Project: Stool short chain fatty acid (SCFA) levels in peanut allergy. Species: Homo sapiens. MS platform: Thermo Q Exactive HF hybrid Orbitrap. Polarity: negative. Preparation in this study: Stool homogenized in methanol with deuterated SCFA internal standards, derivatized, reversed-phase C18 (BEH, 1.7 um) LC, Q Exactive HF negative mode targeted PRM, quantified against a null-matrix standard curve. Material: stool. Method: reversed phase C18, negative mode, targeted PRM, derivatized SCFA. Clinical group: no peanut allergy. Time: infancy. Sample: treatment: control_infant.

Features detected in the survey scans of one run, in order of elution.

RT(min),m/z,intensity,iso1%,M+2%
8.94,168.0291,6.4e3,-,-
8.94,464.1168,7.6e3,-,-
8.94,280.9379,6.3e3,-,-
8.95,372.1563,2.3e4,-,-
8.95,358.8605,1.3e4,-,-
8.95,365.8885,8.7e3,-,-
8.95,339.1629,1.9e4,-,-
8.95,437.0978,8.0e3,-,-
8.95,351.9006,6.4e3,-,-
8.96,286.9694,8.8e3,-,-
8.96,295.8813,7.4e3,-,-
8.96,244.8970,7.1e3,-,-
8.96,229.1439,7.0e3,-,-
8.96,236.1034,6.5e3,-,-
8.96,371.1166,1.9e4,-,-
8.96,459.8838,7.4e3,-,-
8.96,387.8759,6.4e3,-,-
8.96,425.1612,2.1e4,-,-
8.96,159.1015,2.0e4,-,-
8.96,361.2018,9.2e3,-,-
8.96,162.0185,7.3e3,-,-
8.96,433.8362,6.8e3,-,-
8.96,224.9121,6.3e3,-,-
8.97,305.0979,1.7e4,-,-
8.97,180.0404,7.1e3,-,-
8.97,305.9172,9.8e3,-,-
8.97,403.8780,9.0e3,-,-
8.98,233.9463,7.2e3,-,-
8.98,222.9055,6.5e3,-,-
8.98,257.8187,1.2e4,-,-
8.99,334.1017,2.2e4,-,-
8.99,302.0909,1.6e4,-,-
8.99,287.1497,7.0e3,-,-
8.99,202.9601,6.3e3,-,-
8.99,445.1110,1.2e4,-,-
8.99,363.0050,6.6e3,-,-
9.00,344.1440,1.2e4,-,-
9.00,259.1547,1.1e4,-,-
9.00,273.1705,7.8e3,-,-
9.00,341.1254,1.7e4,-,-
9.00,371.1893,7.0e3,-,-
9.01,373.1322,7.1e3,-,-
9.01,212.9101,6.4e3,-,-
9.01,385.1324,7.4e3,-,-
9.01,207.9753,6.4e3,-,-
9.01,285.1340,7.5e3,-,-
9.02,431.1318,1.2e4,-,-
9.02,327.9735,7.5e3,-,-
9.03,174.9972,1.1e4,-,-
9.03,254.9052,7.9e3,-,-
9.03,409.1298,2.6e4,21,-
9.03,386.8619,8.4e3,-,-
9.03,283.1547,7.7e3,-,-
9.03,392.8693,6.9e3,-,-
9.03,477.1172,6.7e3,-,-
9.03,165.9295,6.7e3,-,-
9.04,343.1382,1.2e4,-,-
9.04,180.9292,9.4e3,-,-
9.04,382.8610,6.9e3,-,-
9.04,312.0990,8.6e3,-,-
9.04,244.8970,6.9e3,-,-
9.04,423.1456,6.6e3,-,-
9.05,153.8674,7.2e3,-,-
9.07,356.1615,1.2e4,-,-
9.07,355.1114,7.0e3,-,-
9.07,349.1087,6.4e3,-,-
9.08,174.9141,1.6e4,-,-
9.08,328.1301,1.0e4,-,-
9.08,237.8970,6.7e3,-,-
9.09,350.9232,6.5e3,-,-
9.10,369.1373,8.1e3,-,-
9.10,330.8987,1.6e4,-,-
9.10,470.1424,1.2e4,-,-
9.10,235.9902,9.1e3,-,-
9.10,424.9111,7.3e3,-,-
9.11,425.1612,1.7e4,-,-
9.11,214.0179,9.7e3,-,-
9.11,310.8617,8.0e3,-,-
9.11,327.1905,6.6e3,-,-
9.12,160.9142,1.3e4,-,-
9.12,180.0404,7.9e3,-,-
9.12,356.9404,6.4e3,-,-
9.12,283.1338,1.2e4,-,-
9.13,261.8505,1.8e4,-,-
9.13,369.9052,1.0e4,-,-
9.13,168.0291,7.7e3,-,-
9.13,247.8896,7.4e3,-,-
9.13,273.1340,6.8e3,-,-
9.13,259.9089,6.7e3,-,-
9.13,373.9046,6.4e3,-,-
9.13,341.1786,2.4e4,-,-
9.13,174.9132,1.6e4,-,-
9.13,344.9785,1.0e4,-,-
9.14,243.1474,8.1e3,-,-
9.14,393.0987,1.2e4,-,-
9.14,453.2854,1.1e4,-,-
9.14,371.1060,7.1e3,-,-
9.14,189.0759,6.7e3,-,-
9.14,173.9767,3.0e4,-,-
9.14,261.0624,1.4e4,-,-
9.15,407.1869,7.3e3,-,-
9.15,268.8681,6.9e3,-,-
9.15,319.8887,6.4e3,-,-
9.15,265.8505,1.8e4,-,-
9.15,174.9961,1.6e4,-,-
9.15,324.1752,9.3e3,-,-
9.15,169.8326,7.7e3,-,-
9.16,415.1368,7.1e3,-,-
9.16,443.0952,2.9e4,-,-
9.16,190.9463,1.1e4,-,-
9.16,228.0952,6.5e3,-,-
9.16,449.1223,6.4e3,-,-
9.17,285.1162,2.3e4,-,-
9.17,414.1529,7.7e3,-,-
9.17,200.1283,6.6e3,-,-
9.17,388.8907,1.0e4,-,-
9.17,199.9388,6.9e3,-,-
9.18,379.1192,2.1e4,-,-
9.18,325.1475,9.0e3,-,-
9.18,383.1425,7.8e3,-,-
9.18,408.2235,7.2e3,-,-
9.18,259.1183,6.5e3,-,-
9.19,160.9343,1.3e4,-,-
9.19,287.1860,7.1e3,-,-
9.19,380.1591,7.1e3,-,-
9.19,461.1589,9.7e3,-,-
9.19,239.1283,9.4e3,-,-
9.19,243.9556,7.5e3,-,-
9.19,299.0994,7.0e3,-,-
9.20,180.9292,1.0e4,-,-
9.20,272.0804,1.0e4,-,-
9.20,394.1745,8.3e3,-,-
9.20,356.1252,7.8e3,-,-
9.20,387.1480,7.5e3,-,-
9.20,252.8829,6.9e3,-,-
9.20,369.1269,6.6e3,-,-
9.20,464.8779,6.8e3,-,-
9.20,275.0746,2.5e4,-,-
9.20,444.8906,8.1e3,-,-
9.21,407.0969,2.5e4,-,-
9.21,396.8906,1.7e4,-,-
9.21,174.9139,1.6e4,-,-
9.21,402.1049,1.3e4,-,-
9.21,340.2028,1.1e4,-,-
9.21,255.1234,8.8e3,-,-
9.21,235.8616,7.9e3,-,-
9.21,175.0601,7.0e3,-,-
9.21,335.1472,1.9e4,-,-
9.21,375.0860,1.8e4,-,-
9.21,152.0341,1.1e4,-,-
9.21,168.9191,1.0e4,-,-
9.21,239.9345,7.8e3,-,-
9.22,239.1224,1.4e4,-,-
9.22,255.1596,1.0e4,-,-
9.22,162.0184,7.5e3,-,-
9.22,201.0760,6.5e3,-,-
9.23,320.8904,2.0e4,-,-
9.23,364.8773,1.2e4,-,-
9.23,237.9556,8.2e3,-,-
9.23,327.0841,2.0e4,-,-
9.23,228.9630,1.6e4,-,-
9.23,176.8830,1.2e4,-,-
9.24,433.8704,1.9e4,-,-
9.24,209.0845,1.8e4,-,-
9.25,337.0566,2.9e4,-,-
9.25,325.0862,2.8e4,-,-
9.25,415.0727,2.7e4,-,-
9.25,174.9961,2.1e4,-,-
9.25,283.2183,1.9e4,-,-
9.25,346.0458,1.8e4,-,-
9.25,181.0154,1.3e4,-,-
9.26,448.0410,2.3e4,-,-
9.26,339.0526,1.8e4,-,-
9.26,314.8735,1.8e4,-,-
9.26,391.8964,1.7e4,-,-
9.26,345.0852,1.2e4,-,-
9.26,342.1305,2.6e4,-,-
9.26,343.0586,2.5e4,-,-
9.26,335.8905,2.3e4,-,-
9.26,229.1648,2.2e4,-,-
9.26,359.1404,2.1e4,-,-
9.26,421.0805,1.6e4,-,-
9.26,382.0509,1.4e4,-,-
9.27,457.0637,2.7e4,-,-
9.27,349.0807,2.3e4,-,-
9.27,358.1468,2.0e4,-,-
9.27,289.1531,1.8e4,-,-
9.28,389.0763,2.1e4,-,-
9.28,321.1759,2.0e4,-,-
9.28,358.8603,1.5e4,-,-
9.28,278.1179,2.5e4,-,-
9.28,391.0858,2.0e4,-,-
9.28,213.0219,1.8e4,-,-
9.28,241.0535,1.6e4,-,-
9.29,230.8992,2.8e4,-,-
9.29,339.1265,1.9e4,-,-
9.29,160.9141,1.6e4,-,-
9.29,258.9154,1.9e4,-,-
9.29,156.8943,1.8e4,-,-
9.29,174.9134,1.8e4,-,-
9.29,224.9985,1.8e4,-,-
9.29,297.1161,1.7e4,-,-
9.29,222.8852,1.6e4,-,-
9.29,265.1475,1.6e4,-,-
9.29,218.9816,1.5e4,-,-
9.29,199.0579,1.3e4,-,-
9.29,321.9034,1.0e4,-,-
9.29,241.1352,2.0e4,-,-
9.29,156.9240,2.0e4,-,-
9.29,298.9429,1.7e4,-,-
9.29,359.8706,1.6e4,-,-
9.29,329.1425,1.6e4,-,-
9.29,152.0341,1.5e4,-,-
9.29,427.8577,1.2e4,-,-
9.29,224.8823,1.0e4,-,-
9.29,320.9032,9.9e3,-,-
9.29,235.8595,8.2e3,-,-
9.30,339.1629,1.5e4,-,-
9.30,341.0444,1.2e4,-,-
9.30,196.9438,1.1e4,-,-
9.30,390.9009,9.3e3,-,-
9.30,356.9235,9.0e3,-,-
9.30,154.9949,8.9e3,-,-
9.30,204.9558,1.3e4,-,-
9.30,249.9042,1.3e4,-,-
9.30,344.1249,1.1e4,-,-
9.30,358.1408,1.1e4,-,-
9.30,180.9290,1.1e4,-,-
9.30,162.0185,8.9e3,-,-
9.30,239.1283,8.1e3,-,-
9.30,201.0759,7.4e3,-,-
9.30,173.1172,7.4e3,-,-
9.30,177.9045,6.9e3,-,-
9.31,241.8915,2.8e4,-,-
9.31,369.9051,1.2e4,-,-
9.31,255.8215,1.2e4,-,-
9.31,154.9893,1.0e4,-,-
9.31,294.9845,8.9e3,-,-
9.31,311.0956,8.7e3,-,-
9.31,200.1283,8.4e3,-,-
9.31,336.8554,8.0e3,-,-
9.31,181.9309,7.7e3,-,-
9.31,298.8869,1.7e4,-,-
9.31,250.8869,1.6e4,-,-
9.31,426.8474,7.1e3,-,-
9.31,266.9941,7.0e3,-,-
9.32,272.0804,1.4e4,-,-
9.32,299.0993,1.1e4,-,-
9.32,180.8986,9.4e3,-,-
9.32,228.9595,8.5e3,-,-
9.32,235.8609,7.0e3,-,-
9.32,275.0744,6.4e3,-,-
9.33,246.9357,1.5e4,-,-
9.33,361.1289,1.0e4,-,-
9.33,449.1223,6.3e3,-,-
9.33,383.1108,1.3e4,-,-
9.33,203.0554,7.7e3,-,-
9.33,327.1906,7.2e3,-,-
9.33,327.9734,6.4e3,-,-
9.34,361.8718,2.2e4,-,-
9.34,361.2017,1.3e4,-,-
9.34,261.8919,9.2e3,-,-
9.34,273.1704,1.8e4,-,-
9.34,430.9277,7.0e3,-,-
9.34,325.1655,6.8e3,-,-
9.34,373.9045,6.6e3,-,-
9.35,330.8986,1.6e4,-,-
9.35,385.8793,8.9e3,-,-
9.35,212.1001,7.6e3,-,-
9.35,399.9193,7.5e3,-,-
9.35,316.9055,9.1e3,-,-
9.35,314.1682,7.7e3,-,-
9.35,305.9172,7.6e3,-,-
9.35,292.9864,7.0e3,-,-
9.35,398.8860,6.8e3,-,-
9.35,252.8828,6.7e3,-,-
9.36,271.1548,1.9e4,-,-
9.36,167.8356,8.8e3,-,-
9.36,255.1233,8.6e3,-,-
9.36,329.8379,8.2e3,-,-
9.37,257.8186,1.1e4,-,-
9.37,231.0869,6.7e3,-,-
9.37,217.9274,1.6e4,-,-
9.37,215.9294,1.5e4,-,-
9.37,328.1301,7.2e3,-,-
9.38,209.8330,1.4e4,-,-
9.38,384.8839,7.7e3,-,-
9.38,228.9934,7.7e3,-,-
9.39,182.8990,1.5e4,-,-
9.39,339.9080,7.8e3,-,-
9.39,159.9807,6.4e3,-,-
9.39,352.8531,2.0e4,-,-
9.39,265.8505,1.8e4,-,-
9.39,342.2128,1.1e4,-,-
9.39,165.8932,1.1e4,-,-
9.39,402.1858,8.8e3,-,-
9.39,313.1112,7.0e3,-,-
9.39,185.0421,6.5e3,-,-
9.40,168.9191,7.1e3,-,-
9.40,286.9694,6.7e3,-,-
9.40,266.9235,2.7e4,-,-
9.40,445.0721,2.7e4,-,-
9.40,332.0764,1.7e4,-,-
9.40,467.0538,1.0e4,-,-
9.40,435.0430,8.8e3,-,-
9.40,285.1703,8.3e3,-,-
9.40,429.0558,7.8e3,-,-
9.40,239.1282,6.7e3,-,-
9.41,449.0150,8.5e3,-,-
9.41,477.0098,8.3e3,-,-
9.41,243.9555,6.7e3,-,-
9.41,318.8743,1.1e4,-,-
9.41,493.1485,1.0e4,-,-
9.41,327.9735,7.5e3,-,-
9.42,174.9139,1.5e4,-,-
9.42,182.9205,8.3e3,-,-
9.42,241.8819,9.9e3,-,-
9.43,313.1279,8.0e3,-,-
9.43,371.1893,8.4e3,-,-
9.43,357.1011,7.5e3,-,-
9.43,433.8362,6.6e3,-,-
9.44,257.9131,1.8e4,-,-
9.44,325.1654,7.3e3,-,-
9.44,337.2017,1.8e4,-,-
9.44,208.0607,1.1e4,-,-
9.44,379.9214,9.6e3,-,-
9.44,162.9113,8.5e3,-,-
9.44,411.1455,7.6e3,-,-
9.45,383.2071,2.3e4,-,-
9.45,293.8844,1.6e4,-,-
9.45,343.8666,1.2e4,-,-
9.45,157.0494,1.0e4,-,-
9.45,292.9864,8.2e3,-,-
9.45,222.9054,6.4e3,-,-
9.45,341.1786,2.4e4,-,-
9.45,439.1400,1.9e4,-,-
9.45,261.8505,1.7e4,-,-
9.45,458.1426,1.6e4,-,-
9.45,168.0291,1.4e4,-,-
9.45,160.9343,1.4e4,-,-
9.45,495.0878,1.4e4,-,-
9.45,459.1267,1.2e4,-,-
9.45,436.0733,1.2e4,-,-
9.45,463.0771,9.3e3,-,-
9.45,312.9349,8.8e3,-,-
9.45,407.1869,8.4e3,-,-
9.46,163.8962,2.7e4,-,-
9.46,490.0960,1.5e4,-,-
9.46,301.9178,1.2e4,-,-
9.46,323.1681,1.2e4,-,-
9.46,196.9458,1.1e4,-,-
9.46,283.0852,8.0e3,-,-
9.46,235.8614,7.6e3,-,-
9.46,369.1736,7.1e3,-,-
9.46,254.9051,7.1e3,-,-
9.46,227.1282,1.3e4,-,-
9.46,345.1702,1.1e4,-,-
9.46,197.9222,6.4e3,-,-
9.47,190.9463,1.2e4,-,-
9.47,164.0454,7.4e3,-,-
9.47,394.1745,1.0e4,-,-
9.48,294.8847,1.2e4,-,-
9.48,227.9660,1.2e4,-,-
9.48,199.9388,8.3e3,-,-
9.48,353.1999,7.1e3,-,-
9.48,459.8838,6.5e3,-,-
9.49,376.2601,1.1e4,-,-
9.49,328.8940,9.8e3,-,-
9.49,173.1172,2.5e4,-,-
9.49,172.0968,1.6e4,-,-
9.49,174.9145,1.4e4,-,-
9.50,405.0595,2.1e4,-,-
9.50,226.9173,1.6e4,-,-
9.50,327.0433,1.5e4,-,-
9.51,278.0930,3.0e4,-,-
9.51,238.1439,2.9e4,-,-
9.51,337.0211,2.9e4,-,-
9.51,315.1386,2.9e4,-,-
9.51,237.9298,2.6e4,-,-
9.51,321.0465,2.6e4,-,-
9.51,152.0453,2.4e4,-,-
9.51,228.9629,2.4e4,-,-
9.51,323.9088,2.3e4,-,-
9.51,277.0139,2.0e4,-,-
9.51,411.0739,1.6e4,-,-
9.51,375.8773,1.5e4,-,-
9.51,319.0485,2.7e4,-,-
9.51,333.0146,2.6e4,-,-
9.51,311.9338,2.5e4,-,-
9.51,442.0032,2.5e4,-,-
9.51,196.1161,2.4e4,-,-
9.51,288.9361,2.4e4,-,-
9.51,339.0474,2.1e4,-,-
9.51,265.8895,1.8e4,-,-
9.51,150.9816,1.6e4,-,-
9.51,227.0374,1.5e4,-,-
9.51,447.1430,1.2e4,-,-
9.52,253.1441,2.9e4,-,-
9.52,223.1273,2.8e4,-,-
9.52,376.0130,2.5e4,-,-
